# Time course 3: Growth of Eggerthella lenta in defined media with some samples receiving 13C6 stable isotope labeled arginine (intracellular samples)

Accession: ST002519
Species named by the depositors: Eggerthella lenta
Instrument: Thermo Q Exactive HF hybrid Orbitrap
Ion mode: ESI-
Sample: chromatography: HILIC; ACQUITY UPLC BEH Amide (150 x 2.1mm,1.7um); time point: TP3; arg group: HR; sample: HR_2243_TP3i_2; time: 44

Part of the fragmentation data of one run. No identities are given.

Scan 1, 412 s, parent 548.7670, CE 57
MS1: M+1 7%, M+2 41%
{128.9595, 100%}
{296.8830, 19%}
{212.9212, 18%}
{98.8757, 4%}
{211.9457, 4%}
{65.0593, 4%}
{299.3598, 4%}

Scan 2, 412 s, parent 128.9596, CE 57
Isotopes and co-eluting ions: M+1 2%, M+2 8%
{120.1714, 100%}

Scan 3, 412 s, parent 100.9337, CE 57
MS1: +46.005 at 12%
{64.0430, 100%}

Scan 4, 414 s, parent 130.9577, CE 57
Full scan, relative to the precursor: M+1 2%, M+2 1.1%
{100.9258, 100%}
{52.2755, 88%}
{111.7659, 84%}

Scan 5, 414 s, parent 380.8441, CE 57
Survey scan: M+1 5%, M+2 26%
{128.9597, 100%}
{212.9220, 3%}
{189.7175, 3%}
{71.7504, 2%}
{193.3006, 2%}
{89.5099, 2%}
{127.7716, 2%}
{116.1287, 2%}
{91.7563, 2%}
{71.6044, 2%}

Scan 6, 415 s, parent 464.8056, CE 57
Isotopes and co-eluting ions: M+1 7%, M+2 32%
{128.9596, 100%}
{212.9201, 11%}
{296.8844, 4%}
{403.3696, 4%}
{103.9471, 4%}
{218.9120, 3%}
{214.0793, 3%}

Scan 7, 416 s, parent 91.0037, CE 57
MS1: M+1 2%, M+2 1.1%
{63.3907, 100%}
{78.8863, 91%}
{63.9996, 89%}
{85.0985, 76%}

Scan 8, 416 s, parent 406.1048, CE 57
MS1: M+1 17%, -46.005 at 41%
{103.9202, 100%}
{123.9466, 96%}
{87.9257, 25%}
{217.0056, 19%}
{151.9411, 17%}
{105.9357, 15%}
{104.9289, 12%}
{102.0736, 12%}
{262.1248, 11%}
{290.8717, 11%}
{58.0347, 10%}

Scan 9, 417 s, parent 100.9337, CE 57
{99.9259, 100%}
{100.9260, 5%}
{100.9338, 1%}
{99.9048, 1%}

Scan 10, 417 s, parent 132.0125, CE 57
{115.9210, 100%}
{60.1047, 70%}
{52.7786, 65%}
{106.7782, 58%}
{70.6736, 56%}
{123.3290, 53%}

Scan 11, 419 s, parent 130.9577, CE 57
{85.0661, 100%}
{100.9250, 83%}
{73.9821, 73%}

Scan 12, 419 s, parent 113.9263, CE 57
{97.9316, 100%}
{113.9261, 58%}
{98.9584, 41%}
{67.1412, 38%}

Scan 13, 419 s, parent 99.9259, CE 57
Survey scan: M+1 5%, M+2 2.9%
{99.9259, 100%}
{79.0686, 1%}
{57.9025, 1%}

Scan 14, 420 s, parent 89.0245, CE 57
{89.0247, 100%}
{73.1866, 16%}

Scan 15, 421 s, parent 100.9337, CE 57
{100.9336, 100%}
{83.9314, 22%}

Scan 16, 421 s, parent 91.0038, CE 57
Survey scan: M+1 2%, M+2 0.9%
{65.1253, 100%}
{67.6257, 91%}
{69.7560, 90%}
{72.0287, 89%}

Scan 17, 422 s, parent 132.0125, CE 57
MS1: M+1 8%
{115.9207, 100%}
{54.0176, 32%}
{78.4221, 30%}
{77.7124, 30%}
{73.2692, 29%}

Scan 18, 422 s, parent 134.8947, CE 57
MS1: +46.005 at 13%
{134.8947, 100%}
{99.9258, 25%}
{119.8972, 2%}
{75.8914, 2%}

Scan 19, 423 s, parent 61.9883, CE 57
{61.9883, 100%}

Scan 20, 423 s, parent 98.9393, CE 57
{96.9761, 100%}

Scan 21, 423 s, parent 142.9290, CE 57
{113.9263, 100%}
{77.9908, 15%}
{71.7786, 14%}
{105.0724, 13%}
{56.2709, 12%}

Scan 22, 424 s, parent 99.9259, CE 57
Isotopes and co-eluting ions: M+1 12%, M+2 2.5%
{99.9259, 100%}
{99.9469, 2%}

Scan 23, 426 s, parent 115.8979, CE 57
{99.9259, 100%}
{98.0247, 10%}
{73.0294, 7%}
{72.0454, 4%}

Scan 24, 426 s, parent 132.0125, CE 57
{115.9208, 100%}
{99.9259, 29%}
{97.9316, 24%}
{74.9708, 20%}
{117.1182, 20%}
{71.0925, 16%}

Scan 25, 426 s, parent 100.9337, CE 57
{99.9259, 100%}
{100.9260, 4%}
{100.9337, 3%}
{99.9046, 1%}

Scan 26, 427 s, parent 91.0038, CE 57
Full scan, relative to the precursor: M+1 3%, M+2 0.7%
{89.0116, 100%}
{81.3452, 98%}
{88.3248, 87%}

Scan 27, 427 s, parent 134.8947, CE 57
{134.8948, 100%}
{99.9259, 26%}
{100.9258, 1%}
{122.9306, 1%}

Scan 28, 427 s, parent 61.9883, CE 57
{61.9883, 100%}

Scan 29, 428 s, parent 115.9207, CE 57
{99.9258, 100%}
{115.9206, 43%}
{73.0295, 11%}
{98.0249, 8%}
{72.0456, 6%}

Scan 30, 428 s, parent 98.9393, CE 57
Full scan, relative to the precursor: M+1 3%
{78.9655, 100%}
